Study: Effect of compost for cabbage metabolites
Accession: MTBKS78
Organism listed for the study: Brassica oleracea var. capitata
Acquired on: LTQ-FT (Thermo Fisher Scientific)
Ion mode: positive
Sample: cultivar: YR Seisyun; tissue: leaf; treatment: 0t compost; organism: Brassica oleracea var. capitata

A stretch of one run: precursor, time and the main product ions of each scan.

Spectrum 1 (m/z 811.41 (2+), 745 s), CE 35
666.14 15
680.10 46
680.93 13
722.74 15
736.67 100
737.43 25
788.17 19
1065.46 7
1164.52 12
1165.55 14

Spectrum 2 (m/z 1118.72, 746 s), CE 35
1091.34 100

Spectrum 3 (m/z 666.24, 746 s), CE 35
210.30 34
339.49 26
456.97 21
458.68 30
516.66 24
631.20 21
638.20 22
647.49 32
648.60 100
649.20 53

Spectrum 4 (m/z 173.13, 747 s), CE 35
131.36 4
132.12 27
145.06 4
152.44 2
155.14 18
156.19 100

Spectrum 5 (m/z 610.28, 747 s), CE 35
195.12 15
365.24 9
368.22 11
397.27 100
398.36 26
436.12 14
448.17 97
449.30 25
577.30 22
578.32 9

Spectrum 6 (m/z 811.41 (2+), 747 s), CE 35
666.53 7
680.08 43
680.91 9
723.12 7
736.60 100
737.46 18
788.29 17
1065.49 7
1164.54 14
1165.60 12

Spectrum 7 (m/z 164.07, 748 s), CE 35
116.10 2
147.08 100

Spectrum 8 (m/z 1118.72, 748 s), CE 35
698.43 13
812.98 30
1100.51 100

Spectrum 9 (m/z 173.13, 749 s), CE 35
117.06 2
127.06 4
130.13 5
131.10 5
132.02 32
145.16 7
155.15 18
156.16 100

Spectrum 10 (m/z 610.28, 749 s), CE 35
195.07 15
236.18 10
365.23 11
368.21 13
397.27 94
398.30 33
436.11 16
448.28 100
449.27 28
577.28 22

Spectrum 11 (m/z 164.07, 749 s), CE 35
116.19 3
147.05 100

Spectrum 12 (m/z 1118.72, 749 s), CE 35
633.10 38
635.32 36
662.50 100
793.30 46

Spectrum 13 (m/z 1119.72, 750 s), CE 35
1075.65 100

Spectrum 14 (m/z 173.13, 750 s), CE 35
117.08 4
127.07 3
130.20 9
131.21 5
132.11 22
143.06 3
145.13 8
155.08 18
156.08 100
161.47 3

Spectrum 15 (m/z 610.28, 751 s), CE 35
195.15 15
365.23 11
368.22 11
397.27 99
398.29 25
436.10 15
448.21 100
449.20 28
577.31 23
578.38 9

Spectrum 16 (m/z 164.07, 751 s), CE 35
116.10 3
147.06 100

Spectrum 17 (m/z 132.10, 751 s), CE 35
86.18 100

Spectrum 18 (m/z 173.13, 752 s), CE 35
59.05 2
117.23 3
127.09 2
130.11 6
131.22 7
132.10 28
145.10 4
155.18 19
156.18 100

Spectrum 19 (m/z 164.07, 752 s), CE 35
116.15 2
147.08 100

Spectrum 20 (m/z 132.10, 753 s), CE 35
86.14 100

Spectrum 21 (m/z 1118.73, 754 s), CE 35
486.00 51
859.85 100
1099.61 41

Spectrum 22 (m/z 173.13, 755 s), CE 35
59.21 2
117.11 2
130.08 3
131.25 5
132.12 36
145.25 4
155.28 23
156.20 100

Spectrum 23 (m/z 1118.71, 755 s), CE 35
399.15 42
834.84 100
890.51 44
961.34 36
1055.02 40

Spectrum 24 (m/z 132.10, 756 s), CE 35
86.23 100

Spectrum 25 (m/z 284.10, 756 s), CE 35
152.10 100

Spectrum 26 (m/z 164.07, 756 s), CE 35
116.10 2
147.08 100

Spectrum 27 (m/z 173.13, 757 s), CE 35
59.19 2
132.04 41
145.26 3
152.36 2
155.25 22
156.12 100

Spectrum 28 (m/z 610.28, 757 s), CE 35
195.21 16
365.19 11
368.22 9
397.23 97
398.28 27
436.15 15
448.15 100
449.20 26
577.30 22
578.29 10

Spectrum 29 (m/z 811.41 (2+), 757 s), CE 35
666.15 12
679.87 19
680.48 31
722.72 13
736.67 100
737.49 25
788.21 16
793.79 9
1164.56 14
1165.52 15

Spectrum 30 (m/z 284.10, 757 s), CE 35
152.13 100

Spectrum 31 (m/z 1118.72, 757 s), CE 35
835.07 47
922.41 21
960.43 32
1086.37 100

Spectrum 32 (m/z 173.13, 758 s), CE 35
131.02 5
132.11 28
145.23 2
155.16 19
156.12 100

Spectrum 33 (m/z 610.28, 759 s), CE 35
195.09 16
365.28 12
368.17 11
397.24 100
398.23 31
436.16 16
448.23 97
449.18 27
577.26 23
578.29 10

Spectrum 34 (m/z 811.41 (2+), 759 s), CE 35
665.89 8
680.09 49
680.91 8
723.11 7
736.60 100
737.44 16
788.18 17
1065.47 7
1164.53 15
1165.57 10

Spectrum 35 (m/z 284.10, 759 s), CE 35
152.07 100

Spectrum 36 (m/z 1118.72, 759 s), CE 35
834.89 20
1100.29 100

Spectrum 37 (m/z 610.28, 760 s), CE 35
195.07 15
365.27 10
368.20 10
397.24 100
398.31 24
436.11 14
448.26 92
449.30 27
577.28 22
578.30 8

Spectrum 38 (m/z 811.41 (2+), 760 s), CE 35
666.15 15
680.20 46
680.96 11
722.72 11
736.76 100
737.54 20
788.31 17
1066.54 7
1164.63 14
1165.61 15

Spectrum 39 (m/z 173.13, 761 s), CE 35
127.29 3
130.20 2
131.22 3
132.05 32
145.23 4
155.30 26
156.12 100

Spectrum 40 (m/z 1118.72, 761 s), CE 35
512.94 100
833.32 66

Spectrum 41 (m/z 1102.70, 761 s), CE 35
485.27 17
486.29 16
647.23 24
648.32 19
665.23 100
666.26 52
892.36 11
1043.50 13
1083.55 15
1084.59 28

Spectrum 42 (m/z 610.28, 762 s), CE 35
195.10 14
365.18 12
368.22 9
397.25 98
398.26 27
436.18 14
448.20 100
449.28 27
577.29 21
578.29 11

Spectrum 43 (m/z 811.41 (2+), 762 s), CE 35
666.22 9
680.17 48
681.01 14
722.81 10
736.72 100
737.53 20
788.19 21
788.89 9
1164.54 11
1165.61 20

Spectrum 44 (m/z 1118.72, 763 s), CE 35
872.64 100
1020.36 49

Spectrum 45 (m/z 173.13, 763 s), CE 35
127.03 3
131.18 5
132.07 25
145.10 5
155.10 17
156.06 100

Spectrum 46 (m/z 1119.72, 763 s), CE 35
1060.19 41
1075.37 100

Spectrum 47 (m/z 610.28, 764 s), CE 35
195.19 13
365.26 12
368.20 11
397.29 100
398.31 24
436.11 14
448.23 97
449.24 22
577.27 21
578.26 9

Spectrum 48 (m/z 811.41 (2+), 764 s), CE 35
666.51 10
679.94 24
680.56 30
722.68 11
728.00 7
736.64 100
737.49 24
788.70 15
1164.56 13
1165.61 13

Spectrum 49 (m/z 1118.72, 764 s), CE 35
661.63 100

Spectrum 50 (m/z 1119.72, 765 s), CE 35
618.26 56
850.25 100

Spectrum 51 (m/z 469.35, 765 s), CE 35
327.68 40
333.07 45
336.85 66
340.51 69
373.78 46
380.43 69
405.17 55
441.11 100
450.58 98
451.22 100

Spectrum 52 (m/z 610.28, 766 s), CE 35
195.10 14
365.20 14
368.16 10
397.26 99
398.23 27
436.14 15
448.17 100
449.28 27
577.29 24
578.34 10

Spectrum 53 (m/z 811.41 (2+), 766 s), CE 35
666.10 16
680.07 65
680.92 18
722.61 11
736.32 69
737.02 100
788.11 22
793.26 11
1164.48 19
1165.55 17

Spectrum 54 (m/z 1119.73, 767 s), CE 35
816.68 26
987.98 27
1101.30 100

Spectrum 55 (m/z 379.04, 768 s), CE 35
309.97 34
310.97 100

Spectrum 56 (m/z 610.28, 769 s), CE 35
195.10 16
365.30 13
368.16 11
397.24 100
398.24 26
436.04 14
448.23 99
449.23 21
577.26 22
578.23 10

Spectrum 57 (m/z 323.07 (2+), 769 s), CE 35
130.11 85
258.61 55
285.58 38
291.67 48
314.65 73
387.08 100
396.12 12
441.13 12
516.16 71
570.14 10

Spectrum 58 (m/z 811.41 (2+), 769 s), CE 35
666.09 15
680.07 53
680.99 10
723.07 9
736.60 100
737.46 20
788.16 25
793.42 8
1164.53 17
1165.57 12

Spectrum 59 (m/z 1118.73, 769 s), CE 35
680.34 100

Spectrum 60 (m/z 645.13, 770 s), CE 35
387.09 78
436.18 2
441.10 5
498.10 9
516.03 100
570.24 4
627.06 28

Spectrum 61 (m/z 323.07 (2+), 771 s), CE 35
130.13 92
258.58 56
285.65 64
291.60 54
314.48 73
315.16 14
387.05 100
441.13 12
516.02 71
570.15 15

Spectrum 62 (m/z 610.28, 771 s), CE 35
195.05 14
236.11 8
365.20 13
368.21 10
397.27 95
398.24 27
436.08 15
448.26 100
449.36 23
577.29 24

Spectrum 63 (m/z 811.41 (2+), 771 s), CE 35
666.17 13
680.14 45
680.97 18
722.80 16
736.73 100
737.46 26
788.40 23
793.56 9
1164.56 12
1165.58 19

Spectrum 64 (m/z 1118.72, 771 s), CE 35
763.25 34
968.73 100

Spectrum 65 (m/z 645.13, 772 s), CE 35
387.03 85
436.21 6
441.12 6
498.11 11
516.09 100
570.03 2
627.17 30

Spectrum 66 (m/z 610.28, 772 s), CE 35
195.11 14
365.24 11
368.19 10
397.25 94
398.28 26
436.21 12
448.26 100
449.27 21
577.27 21
578.29 8

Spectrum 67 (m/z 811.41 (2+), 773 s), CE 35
666.16 14
680.11 56
680.96 11
722.64 11
736.65 100
737.44 25
788.20 22
1065.50 8
1164.51 14
1165.57 14

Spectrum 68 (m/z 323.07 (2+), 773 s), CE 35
130.18 90
258.64 59
285.63 54
291.62 73
314.51 89
387.08 100
396.11 14
441.05 14
516.07 79
570.13 13

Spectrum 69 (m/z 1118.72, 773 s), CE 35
340.25 98
456.05 66
555.17 41
612.16 35
1100.39 100

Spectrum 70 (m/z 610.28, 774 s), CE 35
195.22 14
365.22 13
368.19 10
397.20 98
398.21 28
436.13 13
448.21 100
449.19 23
577.31 24
578.34 8

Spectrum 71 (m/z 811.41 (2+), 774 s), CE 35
666.13 14
680.22 62
680.98 10
722.73 13
736.35 45
737.02 100
788.29 20
793.23 8
1164.59 15
1165.61 16

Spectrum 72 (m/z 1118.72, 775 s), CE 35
1059.27 100

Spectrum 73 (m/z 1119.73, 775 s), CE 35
989.16 100
1075.87 20
1100.15 63

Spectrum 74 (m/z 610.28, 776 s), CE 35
195.17 14
236.17 8
365.29 11
368.25 11
397.30 100
398.28 28
436.18 14
448.24 100
449.26 23
577.26 22

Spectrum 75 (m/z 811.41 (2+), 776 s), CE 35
666.59 11
680.12 47
680.95 11
723.02 10
736.66 100
737.47 25
787.89 9
788.58 13
1164.56 15
1165.57 15

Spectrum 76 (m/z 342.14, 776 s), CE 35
180.17 100

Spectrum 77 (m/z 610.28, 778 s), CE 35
195.08 14
365.25 13
368.16 10
397.23 100
398.31 32
436.19 12
448.20 99
449.22 29
577.31 27
578.31 9

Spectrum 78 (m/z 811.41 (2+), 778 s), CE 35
666.12 11
679.83 20
680.48 30
722.68 11
736.63 100
737.59 14
788.12 17
793.66 8
1164.52 12
1165.54 8

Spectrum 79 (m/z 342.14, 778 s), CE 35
180.11 100

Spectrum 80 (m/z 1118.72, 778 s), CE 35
477.30 39
589.28 15
823.60 42
838.01 25
1021.32 32
1100.43 100
1101.05 39

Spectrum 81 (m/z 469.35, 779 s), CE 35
248.21 34
265.05 18
304.01 23
307.30 53
340.24 50
413.24 31
423.18 40
432.43 38
451.19 100
461.00 26

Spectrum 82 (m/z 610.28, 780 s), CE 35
195.15 16
365.25 11
368.14 10
397.20 98
398.27 25
436.22 14
448.21 100
449.21 23
577.30 22
578.31 9

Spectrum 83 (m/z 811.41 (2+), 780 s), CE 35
666.49 9
680.11 47
681.09 8
722.62 11
736.66 100
737.51 25
788.09 16
801.83 7
1164.57 14
1165.60 13

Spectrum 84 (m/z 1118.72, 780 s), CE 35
615.23 100
908.54 31
1060.57 24
1089.41 22
1100.63 37

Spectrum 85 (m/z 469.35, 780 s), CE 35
249.26 82
265.13 29
322.26 28
348.31 29
374.41 29
403.64 28
446.63 27
451.05 100
452.33 37
459.82 33

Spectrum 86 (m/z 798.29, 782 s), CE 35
397.25 46
432.36 62
442.60 23
552.83 32
648.83 22
718.02 27
747.38 58
761.99 19
775.37 100
780.34 21

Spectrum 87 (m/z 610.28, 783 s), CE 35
195.12 14
365.24 12
368.16 11
397.25 100
398.23 27
436.19 15
448.24 99
449.21 28
577.26 23
578.36 10

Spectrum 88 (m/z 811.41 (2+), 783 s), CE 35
666.53 10
679.87 21
680.51 36
723.06 10
736.62 100
737.56 26
788.53 16
801.93 9
1164.53 12
1165.53 16

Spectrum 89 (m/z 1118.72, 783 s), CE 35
857.60 100
986.31 64

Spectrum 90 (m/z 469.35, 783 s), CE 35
214.02 20
249.03 30
340.04 70
405.16 47
412.13 100
427.61 43
428.45 48
451.10 87
452.32 21
460.63 57

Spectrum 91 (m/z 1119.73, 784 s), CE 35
609.57 100

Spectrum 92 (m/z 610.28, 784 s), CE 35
195.03 18
365.28 13
368.17 13
397.24 100
398.27 40
436.07 15
448.23 100
449.33 38
577.25 25
578.25 12

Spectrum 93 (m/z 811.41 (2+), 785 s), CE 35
666.30 11
680.20 52
680.92 12
722.79 12
736.71 100
737.56 21
788.26 20
793.78 11
1164.53 12
1165.59 12

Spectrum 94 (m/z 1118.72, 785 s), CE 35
647.31 54
1089.48 100

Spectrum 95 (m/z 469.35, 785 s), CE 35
179.34 36
287.75 26
293.18 26
308.20 24
339.92 45
404.86 31
422.99 39
427.97 53
451.12 100
459.83 34

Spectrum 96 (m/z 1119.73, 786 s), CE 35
900.44 100
1008.63 100

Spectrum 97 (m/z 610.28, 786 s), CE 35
195.11 15
365.28 11
368.17 12
397.24 100
398.24 23
436.15 16
448.20 95
449.17 22
577.26 22
578.34 9

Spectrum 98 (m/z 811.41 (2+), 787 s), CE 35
666.11 12
680.15 51
680.95 19
722.76 18
736.66 100
737.50 25
788.70 18
1066.54 6
1164.53 13
1165.56 14

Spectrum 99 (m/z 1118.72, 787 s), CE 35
752.42 100

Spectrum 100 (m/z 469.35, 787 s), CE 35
273.14 23
289.03 18
306.25 18
322.05 23
340.08 100
354.12 24
378.84 18
427.78 39
439.07 26
451.40 80
